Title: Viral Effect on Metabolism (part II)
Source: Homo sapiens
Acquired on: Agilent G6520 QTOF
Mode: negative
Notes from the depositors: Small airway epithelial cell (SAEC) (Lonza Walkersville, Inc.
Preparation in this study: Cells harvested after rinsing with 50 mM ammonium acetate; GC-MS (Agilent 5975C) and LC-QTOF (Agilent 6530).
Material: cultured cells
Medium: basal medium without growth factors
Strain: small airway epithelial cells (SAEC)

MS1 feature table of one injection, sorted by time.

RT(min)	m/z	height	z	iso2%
19.41	489.267	1.5e3	-	-
19.41	270.878	1.1e3	-	-
19.43	347.212	1.3e3	-	-
19.43	475.293	1.0e3	-	-
19.44	247.051	2.7e3	-	-
19.46	253.070	1.5e3	-	-
19.46	609.353	1.3e3	-	-
19.48	479.972	2.3e3	-	-
19.53	808.117	3.2e3	1	16
19.53	175.163	1.4e3	-	-
19.53	565.326	1.0e3	-	-
19.54	403.555	2.5e3	2	-
19.58	450.315	2.1e3	-	-
19.58	312.985	1.0e3	-	-
19.59	284.268	1.5e3	-	-
19.59	391.250	1.3e3	-	-
19.61	192.903	1.6e3	-	-
19.61	591.339	1.1e3	-	-
19.64	463.286	1.4e3	-	-
19.66	263.040	1.4e3	-	-
19.68	489.275	1.6e3	-	-
19.68	487.280	1.3e3	1	-
19.71	176.931	1.4e3	-	-
19.71	253.217	1.1e3	-	-
19.73	503.953	3.6e3	-	-
19.73	247.051	2.7e3	-	-
19.73	519.933	1.5e3	-	-
19.73	402.012	1.4e3	-	-
19.73	186.985	1.2e3	-	-
19.74	423.275	1.4e3	-	-
19.74	583.343	1.3e3	-	-
19.74	525.934	1.0e3	-	-
19.74	192.069	1.0e3	-	-
19.76	134.971	1.2e3	-	-
19.78	448.271	1.0e3	-	-
19.79	520.917	2.7e3	-	-
19.79	365.234	1.2e3	-	-
19.81	402.993	2.8e3	1	-
19.81	766.104	1.6e3	-	-
19.81	542.897	1.5e3	-	-
